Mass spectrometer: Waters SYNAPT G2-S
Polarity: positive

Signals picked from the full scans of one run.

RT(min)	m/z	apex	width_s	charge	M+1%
22.40	256.2630	4.8e2	44	-	-
22.40	370.3863	4.7e2	41	-	-
22.40	790.5916	4.6e2	78	-	-
22.40	790.6452	4.6e2	29	-	-
22.40	571.2698	3.3e2	29	-	-
22.48	120.1022	7.5e2	136	-	-
22.48	335.1252	7.3e2	173	-	-
22.48	465.3375	6.8e2	32	-	-
22.48	459.3054	6.5e2	54	-	-
22.48	318.2796	6.5e2	24	-	-
22.48	649.4278	6.4e2	83	-	-
22.48	487.5111	6.3e2	34	-	-
22.48	371.1030	6.0e2	66	-	-
22.48	428.3713	5.9e2	210	-	-
22.48	252.2047	5.5e2	78	-	-
22.48	516.5388	4.6e2	46	-	-
22.48	358.0672	4.5e2	53	-	-
22.48	227.2013	4.4e2	32	-	-
22.48	799.6170	4.1e2	24	-	-
22.54	830.6621	8.5e2	66	-	-
22.54	844.6978	7.5e2	49	-	-
22.54	837.6105	6.5e2	102	-	-
22.54	685.4271	4.7e2	41	-	-
22.54	809.5664	4.6e2	42	-	-
22.54	403.3586	4.5e2	34	-	-
22.54	753.2409	3.8e2	29	-	-
22.62	552.6335	7.4e2	177	-	-
22.62	783.1484	6.5e2	32	-	-
22.62	270.3156	4.6e2	46	-	-
22.68	489.3118	6.9e2	53	-	-
22.68	847.6941	6.0e2	115	-	-
22.68	720.5200	5.2e2	58	-	-
22.68	301.0743	4.3e2	46	-	-
22.68	335.1685	4.2e2	53	-	-
22.74	816.6462	1.1e3	185	-	-
22.74	818.6776	8.7e2	42	-	-
22.74	603.5290	7.1e2	153	-	-
22.74	410.2827	6.9e2	75	-	-
22.74	527.2433	6.8e2	90	-	-
22.74	746.5625	6.6e2	51	-	-
22.74	517.3488	6.1e2	111	-	-
22.74	457.2674	6.1e2	42	-	-
22.74	184.1691	5.2e2	70	-	-
22.74	335.3395	4.8e2	46	-	-
22.74	848.7715	4.3e2	49	-	-
22.82	268.1634	7.7e2	137	-	-
22.82	547.3578	7.4e2	75	-	-
22.82	298.3466	7.1e2	144	-	-
22.82	840.6547	6.6e2	37	-	-
22.82	327.0774	5.8e2	87	-	-
22.82	357.2391	5.4e2	61	-	-
22.82	225.1958	5.2e2	46	-	-
22.82	323.1300	5.2e2	37	-	-
22.82	718.5253	5.2e2	25	-	-
22.82	498.2375	5.1e2	66	-	-
22.82	846.6502	4.8e2	41	-	-
22.82	388.2526	3.8e2	58	-	-
22.88	164.1282	1.5e3	99	-	-
22.88	701.3974	1.1e3	37	-	-
22.88	101.9500	6.4e2	112	-	-
22.88	786.5914	5.8e2	36	-	-
22.88	705.4845	5.7e2	75	-	-
22.88	788.6239	5.5e2	54	-	-
22.88	279.2047	5.0e2	41	-	-
22.88	251.0468	4.8e2	95	-	-
22.88	836.5976	4.7e2	53	-	-
22.88	678.4667	4.6e2	20	-	-
22.88	523.5986	4.4e2	46	-	-
22.88	126.0217	3.8e2	29	-	-
22.88	292.1891	3.7e2	20	-	-
22.96	483.2178	1.0e3	222	-	-
22.96	296.2951	9.5e2	127	-	-
22.96	701.4165	8.6e2	29	-	-
22.96	748.5466	5.9e2	112	-	-
22.96	240.9865	5.0e2	37	-	-
22.96	732.5547	5.0e2	42	-	-
23.02	746.5468	8.5e2	78	-	-
23.02	459.3035	6.3e2	29	-	-
23.02	709.1276	6.0e2	123	-	-
23.02	763.2037	5.5e2	29	-	-
23.02	367.1507	4.7e2	51	-	-
23.10	706.1237	1.5e3	66	-	-
23.10	753.4771	5.2e2	36	-	-
23.10	709.4503	5.0e2	32	-	-
23.10	838.2323	4.7e2	66	-	-
23.10	239.1494	4.7e2	32	-	-
23.10	226.1436	4.3e2	32	-	-
23.16	801.6290	1.4e3	46	-	-
23.16	349.1795	1.2e3	36	-	-
23.16	669.6193	7.4e2	161	-	-
23.16	788.5927	7.1e2	115	-	-
23.16	796.7298	4.2e2	53	-	-
23.22	816.6338	8.0e2	29	-	-
23.22	731.5323	7.2e2	108	-	-
23.22	380.2926	4.9e2	37	-	-
23.30	782.1476	1.4e3	124	-	-
23.30	430.2429	6.0e2	78	-	-
23.30	318.2777	5.8e2	54	-	-
23.30	429.2956	5.5e2	37	-	-
23.30	750.5139	4.3e2	42	-	-
23.30	699.4047	3.6e2	29	-	-
23.36	759.5551	7.8e2	53	-	-
23.36	605.3897	5.4e2	49	-	-
23.36	814.6067	5.0e2	34	-	-
23.44	437.2039	7.6e2	107	-	-
23.44	368.8610	6.6e2	75	-	-
23.44	561.3820	5.4e2	29	-	-
23.44	207.1861	5.3e2	34	-	-
23.50	577.3703	1.1e3	24	1	34
23.50	343.0159	8.7e2	95	-	-
23.50	603.5199	7.1e2	37	-	-
23.50	747.5524	6.4e2	29	-	-
23.50	591.3806	6.3e2	34	-	-
23.50	762.5604	5.4e2	37	-	-
23.58	846.7046	1.5e3	58	-	-
23.58	702.4055	1.3e3	17	-	-
23.58	813.6026	1.1e3	58	-	-
23.58	693.4547	8.1e2	49	-	-
23.58	803.6288	7.8e2	29	-	-
23.58	719.5254	6.5e2	46	-	-
23.58	799.6175	6.4e2	44	-	-
23.58	468.5807	6.1e2	49	-	-
23.58	225.1964	5.7e2	66	-	-
23.58	389.2507	4.7e2	54	-	-
23.58	809.5767	4.3e2	16	-	-
23.64	801.6407	9.7e2	66	-	-
23.64	353.2188	9.2e2	83	-	-
23.64	775.6221	8.2e2	65	-	-
23.64	760.5716	7.8e2	25	-	-
23.64	812.6031	7.1e2	66	-	-
23.64	266.1943	6.2e2	70	-	-
23.64	210.1747	5.4e2	37	-	-
23.64	824.7663	5.0e2	44	-	-
23.64	325.1875	4.9e2	54	-	-
23.64	454.6047	4.8e2	24	-	-
23.64	737.4753	4.5e2	49	-	-
23.70	831.6906	2.0e3	44	-	-
23.70	787.6107	1.2e3	87	-	-
23.70	547.3612	9.3e2	32	-	-
23.70	688.2089	8.7e2	37	-	-
23.70	509.3589	8.6e2	107	-	-
23.70	345.1661	6.6e2	78	-	-
23.70	416.0323	6.3e2	37	-	-
23.70	212.1651	6.2e2	107	-	-
23.70	360.9577	6.0e2	112	-	-
23.70	832.6402	5.8e2	54	-	-
23.70	789.6100	4.8e2	24	-	-
23.78	827.6483	1.5e3	107	-	-
23.78	522.5957	1.3e3	144	-	-
23.78	816.6334	7.5e2	54	-	-
23.78	376.9312	7.5e2	132	-	-
23.78	621.3887	7.0e2	87	-	-
23.78	459.3101	5.8e2	49	-	-
23.78	280.1888	5.4e2	49	-	-
23.78	838.6196	4.9e2	53	-	-
23.78	407.3366	4.3e2	37	-	-
23.84	816.6587	9.9e2	209	-	-
23.84	731.1431	9.8e2	42	-	-
23.84	845.6649	6.7e2	44	-	-
23.84	734.5363	6.7e2	37	-	-
23.84	527.2487	6.1e2	24	-	-
23.84	709.4453	6.0e2	25	-	-
23.84	348.1575	4.9e2	63	-	-
23.84	804.6057	4.6e2	41	-	-
23.93	788.6207	9.1e2	41	-	-
23.93	717.3641	8.2e2	70	-	-
23.93	761.5698	6.5e2	87	-	-
23.93	833.6713	6.1e2	20	-	-
23.93	846.6532	5.0e2	20	-	-
23.93	706.4970	4.8e2	87	-	-
23.98	841.6734	1.6e3	46	-	-
23.98	839.6481	7.6e2	32	-	-
23.98	567.3272	7.3e2	227	-	-
23.98	707.4666	5.4e2	42	-	-
23.98	791.5982	4.8e2	41	-	-
23.98	785.6027	4.2e2	41	-	-
24.07	537.1643	2.0e3	153	-	-
24.07	305.1610	9.0e2	34	-	-
24.07	306.3108	8.7e2	36	-	-
24.07	621.4010	7.3e2	29	-	-
24.07	679.4420	6.2e2	75	-	-
24.07	287.1254	5.8e2	54	-	-
24.07	839.6591	5.6e2	46	-	-
24.07	762.5694	5.3e2	20	-	-
24.07	270.3147	4.9e2	75	-	-
24.13	367.1558	7.8e2	231	-	-
24.13	625.3123	5.6e2	25	-	-
24.13	297.2170	5.2e2	63	-	-
24.13	355.2175	5.2e2	41	-	-
24.13	162.8997	5.1e2	90	-	-
24.13	571.2721	5.0e2	41	-	-
24.13	633.1059	4.7e2	46	-	-
24.18	705.5002	8.5e2	148	-	-
24.18	551.5010	7.9e2	239	-	-
24.18	703.5045	6.7e2	34	-	-
24.18	761.6010	5.6e2	112	-	-
24.18	351.1448	4.5e2	49	-	-
24.18	218.1083	4.1e2	25	-	-
24.27	845.7026	2.5e3	37	-	-
24.27	761.3877	1.0e3	260	-	-
24.27	787.6217	9.6e2	95	-	-
24.27	827.6365	7.4e2	24	-	-
24.27	343.2953	6.8e2	29	-	-
24.27	206.1158	6.4e2	58	-	-
24.27	748.5493	5.9e2	61	-	-
24.27	345.1422	5.8e2	44	-	-
24.27	193.1699	5.7e2	139	-	-
24.27	731.5239	5.3e2	29	-	-
24.27	166.1340	4.0e2	37	-	-
24.27	443.2173	3.2e2	46	-	-
24.33	813.6183	1.0e3	66	-	-
24.33	751.5660	6.1e2	25	-	-
24.33	539.1610	5.9e2	100	-	-
24.33	335.1697	5.9e2	22	-	-
24.33	802.6403	5.8e2	73	-	-
24.33	277.1921	5.6e2	29	-	-
24.33	278.9540	4.2e2	34	-	-
24.33	454.6052	3.6e2	24	-	-
24.41	211.1815	4.9e2	29	-	-
24.41	466.3502	4.1e2	54	-	-
24.47	841.6507	1.0e3	34	-	-
24.47	759.5629	9.9e2	66	-	-
24.55	817.6559	1.6e3	37	-	-
24.55	837.6181	5.8e2	32	-	-
24.55	825.6332	4.9e2	20	-	-
24.55	104.1072	4.7e2	34	-	-
24.67	775.6122	7.7e2	58	-	-
